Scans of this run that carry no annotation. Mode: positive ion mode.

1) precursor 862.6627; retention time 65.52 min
"mz","relative abundance"
"474.3686","23"
"394.4014","2"
"391.3194","2"
"389.3032","100"
"376.3922","14"
"311.2931","4"
"207.9973","3"
"184.0725","6"
"135.1161","4"
"133.1006","3"
"131.0850","2"
"121.1006","6"
"119.0849","4"
"109.1005","3"
"107.0849","4"
"105.0692","3"
"95.0848","6"
"93.0692","5"
"91.0535","3"

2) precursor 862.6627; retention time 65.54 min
"mz","relative abundance"
"844.6819","14"
"721.7522","4"
"474.3438","100"
"472.3896","2"
"389.2713","21"

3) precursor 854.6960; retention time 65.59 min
"mz","relative abundance"
"837.6903","3"
"836.7980","6"
"795.6246","3"
"742.8099","2"
"741.7601","2"
"713.6772","95"
"669.6090","3"
"184.0473","100"

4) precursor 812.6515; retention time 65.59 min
"mz","relative abundance"
"812.6575","3"
"475.3726","3"
"474.3691","18"
"423.3815","13"
"421.3661","5"
"395.3506","8"
"376.3924","8"
"367.3195","8"
"340.2914","12"
"339.2881","100"
"313.2729","4"
"265.2518","3"
"207.9976","7"
"184.0728","65"
"149.1320","2"
"135.1165","3"
"124.9994","2"
"121.1007","3"
"109.1007","3"
"97.1006","3"
"95.0849","5"

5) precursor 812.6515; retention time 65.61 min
"mz","relative abundance"
"794.6848","16"
"671.6360","11"
"627.5242","3"
"500.3548","5"
"475.0266","2"
"474.3620","100"
"446.3358","8"
"423.3914","3"
"418.2864","7"
"392.2620","5"
"390.2744","10"
"339.2672","13"

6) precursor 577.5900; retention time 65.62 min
"mz","relative abundance"
"559.5792","57"
"558.5566","13"
"541.5665","15"
"265.2517","17"
"191.1788","20"
"181.1580","14"
"177.1629","16"
"165.1628","23"
"163.1475","27"
"157.1221","13"
"153.1271","13"
"151.1474","35"
"149.1318","41"
"139.1111","17"
"137.1319","50"
"135.1164","25"
"129.0905","22"
"125.1318","30"
"125.0954","21"
"123.1162","91"
"121.1005","43"
"111.1163","51"
"111.0797","15"
"109.1006","100"
"107.0849","17"
"99.0797","19"
"97.1005","66"
"95.0848","69"

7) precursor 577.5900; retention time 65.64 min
"mz","relative abundance"
"560.5914","7"
"559.6227","100"
"558.8106","8"
"541.5886","18"
"536.5974","7"
"535.5847","5"
"521.5532","3"
"520.6959","3"
"519.6951","4"
"517.6177","4"
"501.5986","2"
"493.5689","3"
"479.4726","2"
"451.5027","3"
"437.4698","2"
"409.4582","2"
"367.4160","2"
"325.3225","2"
"265.2691","3"
"239.2417","2"
"205.2347","3"
"181.2067","3"
"153.1794","2"
"151.1077","3"
"137.1078","3"
"125.1288","2"
"123.1314","3"

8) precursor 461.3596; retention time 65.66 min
"mz","relative abundance"
"444.3456","7"
"443.3797","19"
"405.3949","2"
"401.4260","2"
"387.3036","2"
"321.1990","38"
"307.1924","39"
"303.1230","98"
"289.1110","100"
"166.9434","5"
"155.1565","61"
"149.0136","8"
"141.1056","84"
"113.1394","8"
"99.1303","44"
"85.1107","37"

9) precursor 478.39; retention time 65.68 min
"mz","relative abundance"
"461.3744","27"
"460.4240","63"
"459.4806","41"
"450.5301","100"
"448.4837","25"
"434.4886","23"
"433.4091","43"
"308.3458","34"
"294.3460","20"

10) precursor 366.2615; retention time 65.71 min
"mz","relative abundance"
"349.2401","59"
"348.4164","100"
"347.7563","8"
"338.3362","10"
"322.3314","14"
"321.3553","12"
"320.3913","10"
"318.3761","7"
"311.3323","21"
"309.1364","24"
"308.2510","7"
"307.3093","11"
"293.3473","13"
"275.2940","19"
"268.3017","6"
"261.2334","11"
"254.3199","6"
"242.2667","5"
"240.2882","7"
"226.2523","9"
"215.2075","8"
"208.1949","7"
"171.1833","8"
"135.1443","10"
"112.9327","7"
"99.0055","5"
"95.1035","8"
"81.0882","7"

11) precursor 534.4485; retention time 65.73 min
"mz","relative abundance"
"517.4904","28"
"516.5906","100"
"506.6598","9"
"498.6683","11"
"490.6603","7"
"478.5636","8"
"450.3177","9"
"436.4849","7"
"296.3560","12"
"284.2689","25"
"266.3024","12"

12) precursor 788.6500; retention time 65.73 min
"mz","relative abundance"
"647.6303","21"
"603.5316","3"
"476.3751","3"
"475.3720","3"
"424.3848","2"
"397.3568","10"
"396.3537","14"
"395.3499","8"
"393.2947","2"
"315.2784","8"
"314.2757","18"
"313.2724","15"
"185.0761","3"
"184.0725","100"
"124.9991","2"
"111.1162","2"
"97.1005","3"

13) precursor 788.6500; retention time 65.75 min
"mz","relative abundance"
"770.7748","8"
"647.7153","100"
"603.5974","5"
"476.4351","10"
"475.4439","13"
"474.4332","6"
"396.4260","3"
"394.3543","4"
"393.3389","9"
"392.3361","6"
"184.1099","7"

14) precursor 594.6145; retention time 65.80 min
"mz","relative abundance"
"594.6133","100"
"576.6047","57"
"354.3715","1"
"340.3563","6"
"326.3404","11"
"323.3286","2"
"322.3433","2"
"312.3243","9"
"310.3078","2"
"308.3289","2"
"298.3087","15"
"295.2979","6"
"294.3129","2"
"284.2930","11"
"280.2993","3"
"270.2776","11"
"267.2666","6"
"266.2822","2"
"252.2668","2"
"239.2359","3"
"112.1113","2"
"98.0954","2"
"97.1002","2"

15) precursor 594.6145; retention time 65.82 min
"mz","relative abundance"
"577.5974","73"
"576.7177","100"
"575.6418","2"
"562.6293","2"
"559.6133","11"
"354.4082","5"
"326.3545","17"
"325.4022","2"
"323.3601","4"
"312.3672","8"
"310.3363","7"
"298.3256","19"
"295.3217","6"
"284.3150","6"
"270.3206","11"
"267.2926","6"
"255.2946","2"

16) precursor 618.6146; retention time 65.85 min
"mz","relative abundance"
"600.6005","100"
"588.6137","14"
"354.4197","3"
"282.2457","5"
"264.2586","48"
"250.2707","20"

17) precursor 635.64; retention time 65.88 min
"mz","relative abundance"
"617.6393","87"
"610.5936","40"
"580.5435","34"
"405.4677","31"
"375.3571","31"
"255.9258","31"
"245.1168","48"
"228.9981","26"
"123.1154","72"
"111.1160","100"
"109.1008","82"
"101.0121","26"
"97.1002","59"
"95.0849","88"

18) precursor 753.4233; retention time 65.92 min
"mz","relative abundance"
"736.4542","30"
"735.8273","15"
"734.9139","6"
"697.6951","3"
"379.3710","100"
"361.3622","33"
"339.9963","21"

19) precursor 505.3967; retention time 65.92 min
"mz","relative abundance"
"488.4946","22"
"487.5165","100"
"478.7852","5"
"476.4724","6"
"475.7112","3"
"473.5452","6"
"449.4400","8"
"409.7450","4"
"393.4657","9"
"380.4059","3"
"379.4453","7"
"361.4299","5"
"333.2979","5"
"323.3951","7"
"307.3172","4"
"294.8154","3"
"292.9775","3"
"265.2698","5"
"263.2995","5"
"253.2571","6"
"237.2895","3"
"221.2409","4"
"181.1533","4"
"153.1744","5"
"141.1054","4"
"137.1198","6"
"123.0564","10"
"109.1358","12"

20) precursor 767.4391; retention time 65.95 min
"mz","relative abundance"
"750.5552","26"
"749.9366","28"
"748.7911","6"
"711.7282","10"
"710.6742","2"
"669.6303","3"
"647.7705","4"
"626.7080","5"
"625.6652","3"
"393.3760","100"
"375.3958","36"
"340.0089","16"

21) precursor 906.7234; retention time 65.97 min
"mz","relative abundance"
"898.3341","3"
"889.8928","9"
"888.9019","17"
"887.9522","6"
"871.9019","14"
"870.9889","3"
"855.9733","3"
"853.9598","5"
"848.7997","5"
"847.6828","9"
"846.7514","5"
"843.9827","3"
"830.6409","4"
"818.8967","2"
"765.7373","45"
"723.7930","7"
"721.7144","2"
"633.6526","3"
"632.3553","4"
"615.6140","5"
"605.5466","4"
"593.5782","4"
"592.5038","11"
"591.6589","3"
"578.5416","3"
"577.5704","5"
"493.4282","4"
"184.0626","100"

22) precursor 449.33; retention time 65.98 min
"mz","relative abundance"
"432.4479","7"
"413.4194","5"
"393.2401","3"
"391.4551","5"
"371.2599","4"
"364.3272","3"
"361.3478","3"
"347.3811","4"
"333.4062","5"
"309.2910","27"
"308.2860","26"
"307.2372","9"
"291.1856","95"
"290.2334","58"
"289.2675","30"
"287.0231","3"
"277.2770","5"
"275.2651","4"
"234.0473","5"
"207.2149","6"
"150.1621","5"
"149.0425","5"
"142.1844","61"
"141.0970","100"
"137.1750","4"
"125.0940","5"
"123.1633","4"
"85.0792","28"

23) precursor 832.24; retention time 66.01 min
"mz","relative abundance"
"415.0348","6"
"400.9827","3"
"359.0270","4"
"355.0684","25"
"341.0159","7"
"299.0604","8"
"285.0084","5"
"281.0499","13"
"266.9976","3"
"239.0938","4"
"225.0421","4"
"221.0833","12"
"185.0760","12"
"184.0725","100"
"149.0442","7"
"147.0649","2"
"124.9991","3"

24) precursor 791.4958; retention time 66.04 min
"mz","relative abundance"
"775.6443","22"
"774.9289","22"
"773.8500","5"
"659.7533","3"
"651.6057","11"
"650.6526","2"
"607.6036","26"
"606.5920","5"
"605.6784","2"
"493.3768","4"
"436.4644","100"
"435.4605","45"
"419.0640","2"
"418.4526","48"
"417.4837","21"
"323.0111","5"
"321.9896","24"
"184.1010","4"

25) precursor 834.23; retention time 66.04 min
"mz","relative abundance"
"417.0329","21"
"416.0353","12"
"415.0347","20"
"400.9819","11"
"361.0243","13"
"359.0267","18"
"357.0659","71"
"356.0688","49"
"355.0684","100"
"343.0138","17"
"342.0165","12"
"341.0160","27"
"301.0577","14"
"300.0605","14"
"299.0602","36"
"285.0082","24"
"283.0471","24"
"282.0503","22"
"281.0498","58"
"266.9975","14"
"239.0938","19"
"225.0420","22"
"223.0796","16"
"222.0838","17"
"221.0833","67"
"184.0725","32"
"149.0441","49"
"147.0649","18"

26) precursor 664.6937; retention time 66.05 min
"mz","relative abundance"
"664.6877","74"
"646.7406","5"
"646.6492","3"
"608.3962","3"
"604.6335","2"
"552.3295","26"
"551.3252","7"
"496.2664","100"
"495.2631","41"
"440.2041","37"
"439.2006","24"
"426.4268","4"
"412.4134","10"
"384.1437","6"
"383.1392","9"
"365.3400","3"
"356.3522","12"
"352.3918","42"
"337.3085","44"
"309.2772","53"
"296.3301","10"
"156.9617","3"
"140.9660","4"
"124.9703","3"
"123.1160","4"
"109.1004","6"
"97.1002","3"
"95.0848","5"

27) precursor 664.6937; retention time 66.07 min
"mz","relative abundance"
"647.6895","16"
"646.7283","33"
"629.6453","8"
"609.4755","2"
"608.4553","100"
"607.6420","16"
"606.7711","2"
"552.3937","12"
"551.5043","4"
"337.3521","10"
"309.3256","12"

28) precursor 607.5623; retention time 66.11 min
"mz","relative abundance"
"607.5633","100"
"268.2707","1"
"267.2671","14"
"249.2568","4"
"193.1943","1"
"179.1788","1"
"165.1631","2"
"151.1476","3"
"137.1320","7"
"125.1319","2"
"123.1163","14"
"111.1163","9"
"109.1006","21"
"99.0798","1"
"97.1005","14"
"95.0849","28"

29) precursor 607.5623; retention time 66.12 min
"mz","relative abundance"
"589.7032","7"
"588.6656","4"
"551.3898","8"
"323.2698","6"
"267.2779","100"
"249.2476","23"
"193.1830","4"
"165.1297","5"
"151.1296","9"
"137.1277","11"

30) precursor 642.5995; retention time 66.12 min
"mz","relative abundance"
"626.2802","3"
"625.5190","27"
"624.6273","39"
"608.6465","3"
"607.6130","92"
"606.7204","6"
"598.7124","3"
"587.4079","4"
"586.4797","9"
"585.2239","3"
"511.5595","25"
"510.5567","7"
"428.5024","5"
"427.4253","6"
"373.4615","2"
"372.3588","2"
"342.4209","2"
"341.3890","100"
"340.2733","3"
"263.9217","3"
"220.1184","3"
"219.2409","2"
"204.0455","3"

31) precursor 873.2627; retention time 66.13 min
"mz","relative abundance"
"857.8534","6"
"856.9727","48"
"856.0173","54"
"838.8506","8"
"838.0135","7"
"831.7556","6"
"821.7493","5"
"817.7745","9"
"816.6754","8"
"815.5630","35"
"813.9477","20"
"799.0127","5"
"788.8926","6"
"785.9875","5"
"751.7649","6"
"710.8419","5"
"689.7488","100"
"688.9279","24"
"688.0303","11"
"623.9387","6"
"617.6262","5"
"604.7122","6"
"600.6224","7"
"592.7075","6"
"590.7048","5"
"517.6881","8"
"488.4284","11"
"184.1024","14"

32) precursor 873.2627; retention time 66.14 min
"mz","relative abundance"
"861.3948","10"
"855.8511","56"
"854.9290","100"
"843.4877","15"
"840.7697","11"
"837.9836","8"
"837.0250","8"
"830.7963","11"
"829.8177","14"
"828.8130","9"
"817.7337","10"
"815.7958","11"
"814.9009","32"
"813.8316","52"
"812.7762","24"
"809.8925","8"
"799.8676","9"
"785.8504","8"
"775.2303","11"
"771.6885","10"
"688.6591","69"
"687.6884","100"
"616.6320","10"
"606.5926","9"
"604.7067","9"
"599.5697","31"
"309.1522","8"
"184.1224","40"

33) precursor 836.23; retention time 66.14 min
"mz","relative abundance"
"361.0250","35"
"357.0653","69"
"356.0698","33"
"355.0667","39"
"346.9721","24"
"343.0135","37"
"341.0138","23"
"301.0575","46"
"300.0613","27"
"299.0602","46"
"287.0056","41"
"286.0086","33"
"285.0082","48"
"283.0469","73"
"282.0504","40"
"281.0500","80"
"268.9953","30"
"266.9976","26"
"239.0930","27"
"227.0398","26"
"225.0422","42"
"223.0796","57"
"222.0840","38"
"221.0833","93"
"184.0726","100"
"151.0407","31"
"149.0440","98"
"147.0647","34"

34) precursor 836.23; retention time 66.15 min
"mz","relative abundance"
"818.9124","27"
"818.0322","4"
"793.7283","6"
"792.8688","4"
"777.7661","3"
"651.6631","13"
"507.1581","7"
"506.1518","5"
"505.1631","11"
"476.4309","100"
"474.3804","7"
"433.1350","5"
"432.1307","5"
"431.1061","8"
"361.3077","15"
"359.1774","18"
"358.0914","25"
"357.0933","62"
"356.0869","33"
"355.1344","35"
"284.1446","5"
"283.1123","13"
"282.0839","9"
"281.1083","13"
"269.0491","5"
"267.0928","5"
"221.1288","4"
"184.1415","3"

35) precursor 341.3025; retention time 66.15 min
"mz","relative abundance"
"341.3033","100"
"324.9852","1"
"285.2775","11"
"267.2672","2"
"249.2574","1"
"215.1993","1"
"201.1835","1"
"187.1686","1"
"173.1520","1"
"165.1629","1"
"151.1473","1"
"149.1314","1"
"139.1115","1"
"137.1318","2"
"135.1162","1"
"125.1316","1"
"125.0956","1"
"123.1163","5"
"117.0900","1"
"111.1161","3"
"109.1005","10"
"103.0747","2"
"101.0593","1"
"97.1005","7"
"95.0848","14"

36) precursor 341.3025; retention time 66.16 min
"mz","relative abundance"
"323.3068","3"
"285.2711","100"
"267.2950","54"
"265.2776","4"
"249.2660","16"
"201.2148","2"
"179.2154","3"
"137.1371","19"
"123.1093","26"
"111.1270","20"
"103.1412","3"
"97.1312","36"
"95.1185","37"
"81.1032","25"

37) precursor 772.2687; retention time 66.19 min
"mz","relative abundance"
"369.1200","11"
"355.0683","11"
"341.0157","2"
"313.1123","2"
"299.0603","24"
"295.1017","26"
"285.0082","2"
"281.0498","39"
"239.0939","29"
"225.0419","50"
"221.0833","100"
"209.0104","4"
"207.0315","21"
"184.0725","9"
"167.0545","4"
"149.0441","39"
"147.0649","15"

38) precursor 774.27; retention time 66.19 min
"mz","relative abundance"
"369.1198","6"
"357.0650","5"
"355.0683","6"
"301.0578","11"
"300.0600","9"
"299.0601","19"
"297.0992","10"
"296.1011","8"
"295.1013","18"
"283.0468","16"
"282.0500","13"
"281.0499","34"
"241.0909","9"
"240.0940","8"
"239.0939","31"
"227.0382","13"
"226.0419","12"
"225.0418","53"
"223.0799","28"
"222.0840","24"
"221.0833","100"
"209.0271","6"
"207.0313","22"
"184.0724","46"
"167.0547","6"
"151.0409","5"
"149.0441","48"
"147.0648","18"

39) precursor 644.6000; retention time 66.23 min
"mz","relative abundance"
"626.6260","4"
"613.3709","2"
"422.1396","3"
"326.8513","3"
"290.2804","3"
"280.2618","18"
"276.2672","6"
"264.2672","5"
"264.0537","3"
"262.2514","100"
"250.2508","9"
"230.1936","3"
"205.1287","3"
"145.8974","3"
"137.8201","3"
"111.1057","3"

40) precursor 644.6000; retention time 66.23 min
"mz","relative abundance"
"627.5747","14"
"626.6507","100"
"614.6522","12"
"609.5142","8"
"588.3669","7"
"586.5850","4"
"584.6282","3"
"382.3642","3"
"343.3497","2"
"342.3816","2"
"276.3102","4"
"262.2499","50"

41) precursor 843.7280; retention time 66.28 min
"mz","relative abundance"
"825.7734","36"
"783.7548","2"
"702.7878","3"
"658.6325","7"
"184.0490","100"

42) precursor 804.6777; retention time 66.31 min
"mz","relative abundance"
"787.8434","5"
"786.8118","6"
"663.7210","42"
"619.6965","6"
"184.0690","100"

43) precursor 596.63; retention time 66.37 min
"mz","relative abundance"
"579.6298","100"
"578.6883","51"
"577.6728","7"
"561.6559","35"
"560.7023","5"
"543.6578","10"
"538.6354","7"
"536.6812","4"
"522.7108","6"
"521.6212","10"
"508.6099","3"
"466.5648","3"
"358.4283","3"
"356.4019","3"
"340.4074","8"
"325.3791","7"
"324.3869","23"
"323.3103","9"
"301.3216","4"
"297.2895","15"
"296.3156","28"
"295.3044","13"
"268.2679","23"
"267.2781","16"
"240.2684","9"
"239.2292","9"
"201.1352","26"
"173.0739","8"

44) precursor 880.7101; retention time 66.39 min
"mz","relative abundance"
"863.6546","4"
"862.7972","13"
"861.7546","3"
"845.7864","4"
"837.7010","3"
"821.7021","11"
"820.6927","10"
"739.6930","71"
"697.7521","2"
"607.4368","7"
"599.5855","2"
"598.5236","4"
"597.3914","6"
"592.5232","3"
"589.5286","5"
"551.4887","5"
"511.6055","12"
"510.6172","23"
"184.0431","100"

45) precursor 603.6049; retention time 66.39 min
"mz","relative abundance"
"585.5970","22"
"265.2515","15"
"221.1889","11"
"207.1737","13"
"189.1630","12"
"183.1370","26"
"179.1786","20"
"179.1423","11"
"165.1628","28"
"165.1266","13"
"163.1473","15"
"155.1060","16"
"151.1113","10"
"149.1317","19"
"141.0903","12"
"137.1318","73"
"137.0954","17"
"135.1162","26"
"125.1318","17"
"123.1162","85"
"121.1005","28"
"113.0591","18"
"111.1162","41"
"109.1005","100"
"107.0848","18"
"97.1004","51"
"95.0848","78"
"93.0691","11"

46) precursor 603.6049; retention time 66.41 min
"mz","relative abundance"
"585.5640","100"
"567.5520","11"
"557.6238","5"
"547.5519","7"
"545.5616","4"
"533.4503","8"
"519.4705","12"
"505.4969","10"
"501.4833","5"
"491.4767","8"
"487.5605","5"
"477.4486","12"
"463.4328","12"
"449.3813","10"
"435.3672","11"
"421.4112","10"
"407.3620","9"
"393.3052","10"
"379.3192","9"
"365.3027","7"
"351.3487","7"
"337.2435","7"
"323.2650","6"
"309.2514","5"
"295.2460","4"
"267.2298","4"
"265.2592","6"
"253.2108","4"

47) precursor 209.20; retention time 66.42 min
"mz","relative abundance"
"191.1674","89"
"167.0366","54"
"153.1890","3"
"149.0206","100"

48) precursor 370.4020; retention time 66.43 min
"mz","relative abundance"
"353.3949","14"
"352.4237","83"
"314.3625","100"
"300.3653","66"
"282.2461","8"

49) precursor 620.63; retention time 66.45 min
"mz","relative abundance"
"603.6271","49"
"602.6835","100"
"601.8444","7"
"593.7458","29"
"592.6801","56"
"590.7598","3"
"588.5159","4"
"585.6738","8"
"584.6188","9"
"578.5908","2"
"564.6378","3"
"562.6078","5"
"561.7258","3"
"560.5750","4"
"546.6282","2"
"520.6250","2"
"504.5796","2"
"352.3498","3"
"296.2562","3"
"284.3271","3"
"265.3251","4"

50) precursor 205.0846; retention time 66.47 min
"mz","relative abundance"
"205.0854","90"
"187.9119","86"
"164.0091","74"
"149.1311","100"
"144.1823","77"
"114.9628","68"

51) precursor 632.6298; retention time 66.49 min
"mz","relative abundance"
"614.6339","100"
"602.6721","16"
"368.4324","5"
"282.3041","6"
"264.9399","3"
"264.2991","73"

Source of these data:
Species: Homo sapiens
Instrument: LTQ Orbitrap Velos
This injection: time: 12 h; treatment: mock infection; material: primary human microvascular endothelial cells; extract: MPLEx chloroform phase (lipids); method: lipidomics, positive mode, HSS T3 column, LTQ Orbitrap Velos
Study: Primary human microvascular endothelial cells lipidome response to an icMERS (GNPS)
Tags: omics, lipidomics, MERS-CoV
Repository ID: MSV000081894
